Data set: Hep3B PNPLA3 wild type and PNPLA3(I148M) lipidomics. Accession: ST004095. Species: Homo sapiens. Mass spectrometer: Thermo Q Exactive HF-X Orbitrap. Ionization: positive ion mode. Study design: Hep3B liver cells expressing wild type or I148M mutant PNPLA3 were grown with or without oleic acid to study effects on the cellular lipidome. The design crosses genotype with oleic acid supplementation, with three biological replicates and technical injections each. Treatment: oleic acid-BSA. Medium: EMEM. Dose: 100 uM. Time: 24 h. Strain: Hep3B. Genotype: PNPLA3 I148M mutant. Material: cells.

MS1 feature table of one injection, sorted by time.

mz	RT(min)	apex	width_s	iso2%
895.6786	18.42	7.4e5	7	-
945.6939	18.42	6.1e5	4	-
1423.9631	18.44	1.9e6	10	48
1491.0053	18.44	1.7e6	14	-
908.7892	18.44	1.3e6	7	24
1084.8518	18.44	1.2e6	5	35
883.7747	18.44	1.1e6	4	-
687.5714	18.44	1.0e6	6	-
662.6809	18.44	8.6e5	4	-
916.7385	18.45	3.8e6	7	26
769.6310	18.45	3.4e6	17	17
369.3513	18.45	2.5e6	10	-
785.6061	18.45	1.0e6	17	-
1402.9748	18.47	1.2e6	10	38
921.6942	18.47	6.9e5	7	-
971.7099	18.48	1.8e6	4	30
993.7679	18.48	1.4e6	7	23
987.6832	18.48	8.4e5	4	-
1058.8355	18.49	3.2e6	6	26
964.7956	18.49	1.4e6	7	-
805.6856	18.49	1.4e6	24	-
605.5499	18.49	1.1e6	7	-
696.6500	18.51	1.5e6	5	-
865.7092	18.51	1.3e6	11	-
819.6462	18.51	1.1e6	9	-
813.6841	18.51	1.1e6	44	-
878.7236	18.51	8.1e5	12	-
1471.9568	18.51	7.3e5	9	65
1032.8197	18.51	6.6e5	10	-
814.6914	18.53	7.9e6	6	-
887.6892	18.53	1.6e6	5	26
903.6613	18.53	1.5e6	5	24
1449.9789	18.53	1.3e6	8	-
909.7431	18.53	1.1e6	5	-
776.7479	18.53	8.2e5	6	-
599.5029	18.53	6.9e5	14	-
905.7558	18.53	6.4e5	4	-
940.7959	18.54	4.7e6	5	-
914.7799	18.54	2.3e6	8	-
830.6977	18.54	2.0e6	30	-
945.7530	18.54	1.5e6	5	-
992.7691	18.54	1.0e6	5	-
1428.9896	18.56	2.5e6	9	41
845.6613	18.56	2.0e6	10	-
383.3304	18.56	1.8e6	5	-
521.4562	18.56	8.4e5	9	-
1350.3721	18.56	6.8e5	4	-
804.6826	18.57	2.5e6	24	-
603.5343	18.57	1.7e6	16	-
367.3355	18.57	1.2e6	5	-
522.5606	18.57	8.0e5	5	-
923.7663	18.59	4.5e6	6	25
880.7165	18.59	2.4e6	22	-
945.8223	18.59	2.3e6	6	25
883.7759	18.59	1.9e6	4	-
577.5186	18.59	1.8e6	17	-
857.7585	18.59	1.3e6	8	-
913.7233	18.59	9.4e5	6	-
1364.9582	18.59	8.4e5	11	46
747.6627	18.59	8.0e5	30	-
519.4407	18.59	6.4e5	13	-
897.7502	18.60	4.3e6	6	-
601.5184	18.60	1.7e6	9	-
658.6470	18.60	9.5e5	4	-
680.7024	18.60	8.7e5	4	-
939.7386	18.60	8.6e5	5	-
739.5711	18.60	6.2e5	133	-
836.7327	18.61	2.5e6	4	-
862.7487	18.63	2.7e6	4	-
795.6467	18.64	4.7e6	14	17
846.6980	18.64	1.5e6	12	-
811.6212	18.64	1.4e6	12	25
802.6942	18.64	9.1e5	23	-
384.3253	18.64	8.2e5	162	-
872.7123	18.66	3.0e6	20	-
921.6941	18.66	2.4e6	4	-
937.6677	18.66	6.8e5	4	-
1390.9747	18.67	5.4e6	11	39
1455.0059	18.67	1.8e6	8	47
678.6756	18.67	1.8e6	9	-
660.6645	18.67	1.2e6	9	-
864.7643	18.69	7.3e6	6	-
947.7100	18.69	2.5e6	7	22
890.7247	18.69	1.5e6	5	-
1373.9476	18.69	1.0e6	11	-
963.6840	18.69	8.9e5	6	-
911.7085	18.69	6.8e5	11	-
1421.9413	18.70	1.8e6	9	-
917.7955	18.72	3.6e6	20	-
1399.9634	18.72	3.3e6	10	40
838.7481	18.72	8.2e5	4	-
214.3730	18.72	7.5e5	12	-
369.3513	18.73	3.7e6	11	-
916.7951	18.73	3.6e6	15	-
967.8181	18.73	3.3e6	20	-
966.8115	18.73	1.8e6	8	-
663.5706	18.73	1.4e6	7	-
727.6666	18.73	7.6e5	5	-
973.7253	18.75	1.8e6	5	-
861.6373	18.75	1.5e6	4	-
726.6596	18.75	9.6e5	8	-
277.2158	18.75	6.7e5	8	-
845.6624	18.76	3.8e6	5	-
922.7513	18.76	1.3e6	10	-
521.4561	18.76	1.0e6	8	-
295.2265	18.76	9.2e5	9	-
783.6456	18.76	8.8e5	18	-
757.6306	18.76	7.7e5	9	-
904.7393	18.76	7.7e5	13	-
871.6781	18.78	7.4e6	8	-
778.6914	18.78	5.9e6	16	18
752.6757	18.78	3.7e6	8	-
887.6518	18.78	2.4e6	9	-
573.4870	18.78	1.2e6	17	-
1519.0365	18.78	6.9e5	14	-
942.8090	18.79	2.9e6	12	-
1425.9786	18.81	5.0e6	10	45
1493.0209	18.81	3.9e6	11	-
1447.9561	18.81	2.7e6	9	51
802.7640	18.81	1.2e6	5	-
904.7973	18.82	6.1e5	5	-
954.7895	18.84	2.5e6	5	53
790.7619	18.84	1.7e6	5	-
547.4719	18.84	1.4e6	12	-
909.7478	18.84	8.6e5	8	-
934.7837	18.84	7.6e5	8	-
621.4876	18.84	6.1e5	9	-
913.6678	18.85	4.2e6	10	22
893.7909	18.85	2.3e6	6	-
948.7661	18.85	1.6e6	12	-
928.7725	18.85	1.4e6	6	-
604.5379	18.85	8.6e5	17	-
776.7487	18.85	7.4e5	9	-
854.7236	18.86	3.4e6	10	-
866.7775	18.86	2.3e6	6	-
601.5187	18.86	1.5e6	14	-
828.7094	18.86	1.3e6	6	-
840.7642	18.86	1.0e6	5	-
794.7233	18.86	8.4e5	4	-
973.7256	18.88	3.0e6	5	31
682.6139	18.88	1.3e6	4	-
599.5030	18.88	1.2e6	9	-
1405.9925	18.88	1.1e6	10	-
800.6859	18.88	7.7e5	38	-
768.7066	18.88	6.7e5	8	-
883.7333	18.88	6.5e5	17	-
995.7838	18.89	3.3e6	6	-
989.6993	18.89	1.2e6	4	-
930.7554	18.89	7.9e5	15	-
1451.9942	18.91	3.3e6	10	50
880.7344	18.91	2.9e6	4	-
947.7096	18.91	2.8e6	5	-
964.7954	18.91	2.4e6	5	-
855.7264	18.91	1.9e6	11	-
994.7849	18.91	1.6e6	10	-
963.6836	18.91	1.1e6	5	-
488.4823	18.91	6.6e5	5	-
804.7100	18.92	6.8e6	11	-
923.7098	18.92	3.8e6	9	-
1473.9703	18.92	1.9e6	10	58
939.6841	18.92	1.5e6	7	-
1404.9901	18.92	1.3e6	12	-
938.7809	18.92	1.2e6	6	-
872.6784	18.92	9.1e5	4	-
974.7826	18.92	8.0e5	9	-
994.8419	18.94	1.6e6	8	29
809.6620	18.94	9.6e5	12	-
1431.0058	18.97	3.8e6	11	43
920.8233	18.97	3.1e6	21	32
968.8236	18.97	2.5e6	26	22
947.8410	18.97	1.1e6	19	-
926.7845	18.97	7.9e5	14	-
860.7326	18.97	6.0e5	12	-
894.8089	18.98	2.2e6	6	-
899.7598	18.98	1.1e6	7	-
821.6625	19.00	5.6e6	6	-
863.6514	19.00	3.0e6	6	17
837.6367	19.00	1.8e6	6	-
795.6467	19.00	1.2e6	6	-
931.7573	19.00	8.0e5	4	-
873.6925	19.01	6.0e6	7	-
791.6951	19.01	4.4e6	6	-
759.6728	19.01	1.2e6	136	-
956.7695	19.01	1.2e6	12	-
1498.0491	19.01	7.3e5	6	-
1495.0364	19.03	4.7e6	17	-
880.7184	19.04	5.0e6	6	-
1457.0206	19.04	3.2e6	8	53
367.3357	19.04	1.7e6	4	-
993.8316	19.04	1.5e6	4	-
992.8280	19.04	1.5e6	5	-
218.2113	19.04	6.5e5	112	-
297.2420	19.06	7.0e5	7	-
822.7164	19.07	3.1e6	7	17
369.3512	19.07	2.9e6	9	-
949.7242	19.07	1.8e6	17	-
745.6284	19.07	1.7e6	5	-
1394.9968	19.07	1.1e6	13	-
682.6146	19.07	1.0e6	5	-
872.7076	19.07	9.4e5	18	-
965.6985	19.07	8.0e5	9	58
786.2229	19.07	7.4e5	8	-
726.6908	19.07	7.0e5	21	-
495.4406	19.09	5.2e6	7	-
467.4091	19.09	3.4e6	7	-
1541.3657	19.09	2.3e6	7	77
1515.3507	19.09	1.7e6	5	50
339.2890	19.09	7.9e5	10	-
1367.9786	19.09	6.9e5	5	-
809.7407	19.09	6.7e5	8	-
880.7346	19.10	6.9e6	5	26
813.6368	19.10	6.7e6	7	17
493.4247	19.10	6.6e6	7	-
520.5084	19.10	4.4e6	5	-
854.7228	19.10	4.1e6	5	-
787.6224	19.10	3.7e6	7	25
750.6959	19.10	2.8e6	5	-
1567.3806	19.10	2.5e6	7	56
999.7419	19.10	1.8e6	5	-
1546.3195	19.10	1.4e6	6	64
1021.7974	19.10	1.3e6	5	-
982.7861	19.10	1.2e6	6	-
1520.3044	19.10	1.1e6	5	77
1015.7161	19.10	1.1e6	4	-
776.7487	19.10	8.5e5	5	-
1499.4104	19.10	8.4e5	5	-
892.7954	19.12	6.4e6	5	-
848.7327	19.12	3.9e6	11	-
1392.9903	19.12	3.0e6	13	-
1401.9794	19.12	2.5e6	11	51
1423.9598	19.12	1.4e6	13	-
1572.3349	19.12	1.4e6	7	66
496.4205	19.12	1.0e6	305	-
973.7281	19.13	1.4e6	5	-
1038.8541	19.13	1.4e6	5	-
792.7760	19.13	1.4e6	10	-
802.7642	19.13	1.2e6	8	-
944.8209	19.13	1.0e6	16	-
1521.0498	19.13	6.6e5	11	-
804.7789	19.15	5.5e6	5	17
796.7216	19.15	1.5e6	8	-
1598.3498	19.15	1.0e6	13	-
1046.8182	19.15	7.5e5	4	-
833.7337	19.15	7.4e5	11	-
911.7090	19.15	7.3e5	7	-
1483.0353	19.15	6.3e5	8	-
830.7241	19.16	5.9e6	14	-
230.1235	19.16	6.1e5	37	-
893.7423	19.18	3.0e6	5	-
946.8367	19.18	1.4e6	14	-
518.4931	19.18	1.0e6	6	-
512.3006	19.18	7.9e5	27	-
571.4614	19.18	6.6e5	16	-
1427.9939	19.19	5.9e6	9	50
889.6676	19.19	3.4e6	7	-
1449.9717	19.19	2.4e6	9	-
1674.3821	19.19	7.9e5	10	84
549.4875	19.21	8.2e6	9	-
548.4751	19.21	4.2e6	10	-
847.6776	19.21	3.2e6	5	-
573.4873	19.21	2.4e6	15	-
950.7797	19.21	2.4e6	8	26
1695.4441	19.21	1.7e6	7	94
1599.3565	19.21	1.3e6	14	-
597.4872	19.21	9.8e5	4	-
1624.3662	19.21	9.6e5	9	-
864.6532	19.21	9.4e5	4	-
936.8023	19.21	9.0e5	6	-
943.8141	19.21	9.0e5	9	-
1745.4599	19.21	8.8e5	4	-
986.8849	19.21	7.9e5	21	-
1700.3978	19.21	7.7e5	6	-
915.6832	19.22	4.6e6	5	-
932.7694	19.22	3.0e6	10	-
1669.4265	19.22	1.8e6	8	99
623.5025	19.22	1.1e6	14	-
1643.4129	19.22	1.1e6	8	-
1721.4575	19.22	9.5e5	4	-
504.0407	19.22	9.0e5	79	-
890.7784	19.22	7.6e5	11	-
971.8381	19.22	6.5e5	7	-
886.9803	19.22	6.3e5	4	-
1619.4126	19.24	2.1e6	9	69
523.4719	19.24	1.9e6	6	-
925.7706	19.24	1.5e6	9	-
1645.4235	19.24	1.3e6	10	48
718.6154	19.24	6.0e5	7	-
839.6518	19.25	4.0e6	14	30
874.7487	19.25	3.7e6	11	19
1593.3979	19.25	2.4e6	14	67
860.7701	19.25	1.7e6	10	-
602.5218	19.25	1.3e6	15	-
574.4907	19.25	1.1e6	8	-
755.6950	19.25	1.1e6	5	-
411.3616	19.25	1.1e6	5	-
811.9163	19.25	8.0e5	8	-
1600.3582	19.25	7.5e5	10	-
930.8476	19.25	6.3e5	12	-
519.4405	19.27	4.4e6	8	-
570.4572	19.27	2.3e6	314	-
724.6798	19.27	1.8e6	5	-
1625.3704	19.27	1.0e6	12	-
801.6933	19.27	8.2e5	8	-
825.6150	19.27	7.2e5	9	-
204.6772	19.27	6.1e5	9	-
885.6730	19.28	6.8e6	5	28
781.6133	19.28	2.0e6	4	-
963.9054	19.28	1.9e6	52	-
1475.9876	19.28	1.9e6	11	-
603.4406	19.28	1.6e6	5	-
1656.3940	19.28	1.6e6	4	-
467.3152	19.28	1.6e6	5	-
1681.4070	19.28	1.5e6	5	75
725.6862	19.28	1.4e6	21	-
399.2517	19.28	1.1e6	6	-
739.5682	19.28	9.1e5	5	-
591.4405	19.28	8.9e5	4	-
1708.4292	19.28	8.7e5	5	-
546.2847	19.28	8.3e5	12	-
331.1900	19.28	7.5e5	4	-
237.1121	19.28	6.6e5	4	-
857.7426	19.30	5.0e6	12	-
1454.0096	19.30	4.8e6	11	40
601.5187	19.30	3.0e6	15	-
901.6465	19.30	2.3e6	5	30
936.7424	19.30	2.2e6	5	-
535.3777	19.30	1.7e6	4	-
645.4883	19.30	1.4e6	5	-
1267.1575	19.30	1.3e6	8	-
713.5501	19.30	1.3e6	5	-
671.5028	19.30	1.3e6	6	-
1251.1402	19.30	1.2e6	5	-
551.5004	19.30	9.8e5	8	-
659.5103	19.30	7.3e5	22	-
1407.0057	19.30	6.9e5	7	-
975.7407	19.31	3.7e6	6	26
991.7145	19.31	1.3e6	5	-
965.6995	19.31	1.3e6	4	-
1017.7306	19.31	8.7e5	4	-
949.7253	19.33	3.5e6	5	-
1001.7547	19.33	2.2e6	5	-
945.8218	19.33	2.0e6	6	-
958.7847	19.33	1.7e6	10	50
468.3893	19.33	8.4e5	21	-
723.5087	19.33	6.3e5	7	-
856.7386	19.34	7.8e6	11	-
1433.0217	19.34	2.9e6	10	44
1023.8156	19.34	2.7e6	5	-
866.7795	19.34	1.3e6	4	-
913.7242	19.34	8.8e5	4	-
600.5064	19.34	7.1e5	4	-
865.6659	19.36	3.2e6	6	-
900.7650	19.36	2.6e6	12	-
886.7470	19.36	1.6e6	9	-
985.8014	19.36	8.9e5	5	-
716.5512	19.36	7.7e5	5	-
1566.4148	19.36	6.9e5	4	-
527.4348	19.36	6.7e5	6	-
811.6771	19.37	3.3e6	15	-
1497.0515	19.37	3.1e6	9	43
545.4558	19.37	2.3e6	7	-
915.6834	19.39	6.6e6	9	-
950.7805	19.39	3.7e6	8	-
1459.0355	19.39	3.5e6	10	51
603.5342	19.39	2.8e6	5	-
599.5025	19.39	1.9e6	9	-
785.6630	19.39	1.9e6	9	-
1695.4438	19.39	1.2e6	4	-
507.4403	19.39	9.1e5	6	-
688.5199	19.39	8.2e5	18	-
223.6845	19.39	8.1e5	9	-
495.4403	19.39	8.0e5	5	-
535.4712	19.40	2.1e6	7	-
937.7833	19.40	2.0e6	10	-
902.6271	19.40	1.8e6	5	-
886.9822	19.40	1.7e6	6	-
1727.4177	19.40	1.5e6	5	-
595.4709	19.40	1.4e6	4	-
730.6602	19.40	1.2e6	16	-
1697.4565	19.40	1.2e6	9	-
903.6416	19.40	1.1e6	4	-
827.6513	19.40	9.5e5	13	-
1416.9886	19.40	8.3e5	14	-
837.6079	19.40	6.3e5	7	-
686.6270	19.42	8.5e6	241	-
754.6914	19.42	6.9e6	5	12
873.6932	19.42	4.8e6	5	-
523.4716	19.42	3.0e6	8	-
1771.4736	19.42	2.9e6	5	-
889.6662	19.42	2.3e6	5	-
1710.4648	19.42	1.6e6	7	-
438.3782	19.42	1.4e6	13	-
1683.4437	19.42	1.2e6	5	-
1659.4429	19.42	1.0e6	7	-
481.4250	19.42	9.6e5	4	-
1802.4490	19.42	8.9e5	4	-
571.4712	19.42	8.4e5	7	-
275.2770	19.42	7.7e5	7	-
562.4902	19.42	7.1e5	12	-
223.6898	19.42	6.6e5	7	-
